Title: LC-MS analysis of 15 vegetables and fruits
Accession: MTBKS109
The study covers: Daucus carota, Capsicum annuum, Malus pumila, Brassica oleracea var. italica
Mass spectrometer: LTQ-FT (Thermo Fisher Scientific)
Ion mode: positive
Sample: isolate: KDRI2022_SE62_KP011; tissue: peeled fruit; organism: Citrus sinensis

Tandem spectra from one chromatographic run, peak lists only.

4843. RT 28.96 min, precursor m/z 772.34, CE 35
- 247.07 | 169,
- 265.14 | 999,
- 409.19 | 175,
- 426.28 | 73,
- 426.99 | 194,
- 444.68 | 47,
- 589.12 | 42

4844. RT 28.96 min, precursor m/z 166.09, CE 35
- 119.91 | 999,
- 148.96 | 48

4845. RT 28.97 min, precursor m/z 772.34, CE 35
- 247.01 | 161,
- 265.11 | 999,
- 266.08 | 94,
- 409.17 | 181,
- 426.79 | 386,
- 444.79 | 63,
- 589.06 | 62,
- 610.00 | 46

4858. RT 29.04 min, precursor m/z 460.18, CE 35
- 151.96 | 92,
- 166.02 | 999,
- 313.17 | 302,
- 397.17 | 476,
- 398.20 | 235,
- 441.37 | 53,
- 442.33 | 47

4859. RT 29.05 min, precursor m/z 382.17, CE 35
- 220.03 | 999,
- 364.29 | 48

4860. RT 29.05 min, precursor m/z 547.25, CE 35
- 220.04 | 509,
- 381.99 | 999

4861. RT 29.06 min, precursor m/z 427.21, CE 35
- 144.99 | 82,
- 176.96 | 509,
- 187.12 | 60,
- 248.07 | 259,
- 265.13 | 999,
- 409.36 | 43,
- 410.28 | 110

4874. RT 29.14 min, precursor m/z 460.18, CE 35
- 165.96 | 999,
- 313.18 | 52

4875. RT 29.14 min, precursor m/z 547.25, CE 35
- 220.08 | 671,
- 381.93 | 999

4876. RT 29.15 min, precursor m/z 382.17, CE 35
- 220.07 | 999,
- 336.37 | 40,
- 363.37 | 42,
- 364.32 | 154

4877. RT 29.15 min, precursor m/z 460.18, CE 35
- 165.97 | 999,
- 167.06 | 854,
- 313.11 | 99,
- 314.24 | 203,
- 443.37 | 83

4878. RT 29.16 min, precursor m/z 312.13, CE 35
- 230.94 | 220,
- 249.06 | 89,
- 259.10 | 54,
- 276.88 | 999

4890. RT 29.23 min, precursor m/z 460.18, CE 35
- 165.97 | 999,
- 313.26 | 59

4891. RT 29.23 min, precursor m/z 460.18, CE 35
- 165.97 | 999,
- 167.06 | 891,
- 207.13 | 49,
- 313.34 | 167,
- 314.23 | 324,
- 332.51 | 60,
- 397.22 | 49,
- 398.24 | 67,
- 399.07 | 61,
- 443.27 | 73

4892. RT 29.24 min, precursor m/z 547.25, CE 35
- 166.00 | 80,
- 220.04 | 621,
- 382.00 | 999

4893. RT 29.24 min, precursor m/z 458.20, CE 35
- 152.03 | 259,
- 314.19 | 57,
- 396.25 | 999,
- 422.28 | 92,
- 440.23 | 131

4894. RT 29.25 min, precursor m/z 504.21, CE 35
- 165.92 | 999,
- 177.07 | 69,
- 321.12 | 73,
- 372.21 | 41,
- 389.44 | 62,
- 429.28 | 67,
- 466.97 | 77,
- 486.25 | 103

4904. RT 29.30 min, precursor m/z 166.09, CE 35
- 119.92 | 999,
- 148.82 | 49

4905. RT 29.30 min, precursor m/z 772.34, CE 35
- 247.12 | 191,
- 265.18 | 999,
- 409.17 | 141,
- 426.90 | 227,
- 567.17 | 80,
- 568.18 | 77,
- 641.20 | 77,
- 642.20 | 258,
- 643.30 | 240,
- 705.65 | 120

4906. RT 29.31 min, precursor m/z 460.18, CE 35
- 151.99 | 51,
- 153.12 | 65,
- 165.98 | 999,
- 167.04 | 855,
- 313.23 | 184,
- 314.21 | 113,
- 396.35 | 97,
- 398.31 | 300,
- 399.28 | 121,
- 443.30 | 113

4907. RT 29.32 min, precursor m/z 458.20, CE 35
- 152.04 | 283,
- 314.30 | 52,
- 396.21 | 999,
- 422.30 | 118,
- 440.27 | 186

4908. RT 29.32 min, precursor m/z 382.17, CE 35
- 202.08 | 40,
- 220.04 | 999,
- 346.39 | 76,
- 364.30 | 344

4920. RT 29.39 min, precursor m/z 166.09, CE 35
- 119.91 | 999,
- 148.95 | 42

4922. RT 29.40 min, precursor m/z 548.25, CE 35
- 166.01 | 428,
- 220.08 | 365,
- 306.95 | 56,
- 309.37 | 72,
- 365.09 | 51,
- 381.97 | 999,
- 383.07 | 212,
- 385.15 | 147,
- 529.28 | 77,
- 530.18 | 53

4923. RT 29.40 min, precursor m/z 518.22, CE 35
- 166.01 | 999,
- 306.97 | 107,
- 353.07 | 56,
- 500.46 | 67

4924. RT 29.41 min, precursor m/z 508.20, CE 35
- 166.03 | 999,
- 195.17 | 53,
- 328.11 | 73,
- 345.49 | 100,
- 346.21 | 176,
- 451.74 | 53,
- 464.11 | 198,
- 472.21 | 83,
- 490.50 | 90,
- 497.10 | 73

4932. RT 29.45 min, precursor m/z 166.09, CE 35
- 119.94 | 999,
- 149.02 | 44

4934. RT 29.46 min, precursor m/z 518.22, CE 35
- 165.94 | 999,
- 306.92 | 57,
- 500.32 | 173,
- 509.20 | 50

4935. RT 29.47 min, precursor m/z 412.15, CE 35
- 135.94 | 999,
- 174.93 | 753,
- 259.12 | 86,
- 277.06 | 362

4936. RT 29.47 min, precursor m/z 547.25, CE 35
- 165.98 | 938,
- 220.04 | 946,
- 221.04 | 374,
- 364.98 | 260,
- 381.95 | 825,
- 383.01 | 999,
- 385.30 | 422,
- 415.15 | 380,
- 529.74 | 196,
- 539.04 | 168

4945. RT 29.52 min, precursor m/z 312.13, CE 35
- 230.92 | 241,
- 249.04 | 86,
- 259.03 | 54,
- 276.83 | 999

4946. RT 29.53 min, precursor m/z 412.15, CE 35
- 135.96 | 999,
- 175.02 | 788,
- 259.09 | 106,
- 277.00 | 423

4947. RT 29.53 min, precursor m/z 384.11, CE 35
- 252.04 | 999

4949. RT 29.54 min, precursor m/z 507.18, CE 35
- 298.05 | 49,
- 327.25 | 83,
- 345.07 | 999,
- 349.36 | 74,
- 433.35 | 52,
- 472.29 | 74,
- 498.02 | 71

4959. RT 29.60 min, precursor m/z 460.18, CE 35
- 166.03 | 999,
- 442.07 | 52

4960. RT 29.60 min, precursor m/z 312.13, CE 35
- 230.92 | 225,
- 249.06 | 90,
- 259.08 | 61,
- 276.87 | 999

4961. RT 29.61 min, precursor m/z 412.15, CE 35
- 135.93 | 999,
- 174.94 | 766,
- 259.13 | 102,
- 277.05 | 428

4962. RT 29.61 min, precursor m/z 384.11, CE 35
- 252.06 | 999

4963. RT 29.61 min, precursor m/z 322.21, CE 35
- 146.14 | 58,
- 155.08 | 158,
- 176.97 | 176,
- 234.10 | 379,
- 248.09 | 441,
- 251.19 | 41,
- 265.20 | 108,
- 304.33 | 198,
- 305.21 | 999

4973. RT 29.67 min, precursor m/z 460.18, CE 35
- 165.97 | 999,
- 212.02 | 62,
- 298.13 | 52,
- 313.11 | 79,
- 413.23 | 40,
- 415.68 | 62,
- 416.37 | 59,
- 424.40 | 41,
- 441.61 | 67,
- 442.30 | 131

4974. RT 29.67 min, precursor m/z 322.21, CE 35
- 146.13 | 58,
- 155.01 | 142,
- 176.98 | 173,
- 234.15 | 359,
- 248.09 | 356,
- 265.20 | 97,
- 304.19 | 112,
- 305.22 | 999

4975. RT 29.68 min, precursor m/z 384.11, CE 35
- 252.02 | 999

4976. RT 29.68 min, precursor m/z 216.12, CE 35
- 125.90 | 302,
- 198.05 | 999

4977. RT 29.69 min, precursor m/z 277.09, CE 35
- 126.97 | 85,
- 174.97 | 215,
- 186.60 | 69,
- 212.86 | 45,
- 217.08 | 86,
- 230.89 | 232,
- 232.17 | 51,
- 235.10 | 999,
- 241.15 | 85,
- 259.09 | 676

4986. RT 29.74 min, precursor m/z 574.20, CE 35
- 412.17 | 999,
- 556.14 | 73

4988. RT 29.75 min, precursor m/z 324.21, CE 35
- 268.13 | 999,
- 306.21 | 45

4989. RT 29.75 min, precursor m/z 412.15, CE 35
- 135.91 | 999,
- 136.93 | 312,
- 156.99 | 42,
- 174.91 | 744,
- 175.93 | 301,
- 258.99 | 90,
- 260.12 | 43,
- 276.99 | 338,
- 278.08 | 218,
- 395.19 | 50

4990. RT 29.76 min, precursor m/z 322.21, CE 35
- 129.06 | 41,
- 146.04 | 69,
- 154.95 | 151,
- 177.00 | 183,
- 234.08 | 364,
- 248.08 | 417,
- 251.11 | 67,
- 265.22 | 115,
- 304.18 | 234,
- 305.18 | 999

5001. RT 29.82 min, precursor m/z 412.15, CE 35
- 135.91 | 999,
- 136.98 | 469,
- 156.95 | 46,
- 174.94 | 755,
- 176.04 | 375,
- 259.11 | 60,
- 277.02 | 284,
- 278.06 | 301,
- 395.25 | 50

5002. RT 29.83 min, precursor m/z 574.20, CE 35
- 412.16 | 999,
- 556.15 | 79

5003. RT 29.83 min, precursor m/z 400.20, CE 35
- 120.96 | 426,
- 152.01 | 999,
- 231.01 | 72,
- 364.17 | 313,
- 382.19 | 285

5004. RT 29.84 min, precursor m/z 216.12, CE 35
- 126.01 | 316,
- 198.05 | 999

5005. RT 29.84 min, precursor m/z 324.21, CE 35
- 268.13 | 999,
- 306.16 | 42

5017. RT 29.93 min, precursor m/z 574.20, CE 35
- 412.16 | 999,
- 556.31 | 115

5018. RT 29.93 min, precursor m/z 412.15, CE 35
- 135.93 | 999,
- 136.96 | 400,
- 156.91 | 46,
- 174.99 | 730,
- 175.91 | 324,
- 259.02 | 58,
- 260.14 | 95,
- 277.04 | 275,
- 278.05 | 212,
- 395.29 | 62

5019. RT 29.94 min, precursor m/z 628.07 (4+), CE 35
- 308.77 | 469,
- 586.93 | 127,
- 616.33 | 607,
- 617.48 | 93,
- 759.22 | 107,
- 792.78 | 125,
- 897.49 | 289,
- 898.12 | 271,
- 929.06 | 82,
- 947.23 | 999

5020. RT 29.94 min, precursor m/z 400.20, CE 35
- 120.90 | 372,
- 151.95 | 999,
- 231.00 | 76,
- 301.26 | 69,
- 364.17 | 277,
- 381.58 | 41,
- 382.23 | 238

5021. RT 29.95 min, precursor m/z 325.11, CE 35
- 268.15 | 999,
- 269.15 | 202,
- 289.05 | 50

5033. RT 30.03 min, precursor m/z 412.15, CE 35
- 135.93 | 999,
- 157.02 | 41,
- 174.91 | 678,
- 259.16 | 73,
- 277.02 | 384

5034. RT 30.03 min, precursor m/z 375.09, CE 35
- 126.95 | 391,
- 150.94 | 999,
- 169.04 | 635,
- 193.03 | 626,
- 216.98 | 251,
- 234.99 | 740,
- 303.03 | 160,
- 321.04 | 555,
- 339.02 | 973,
- 357.12 | 604
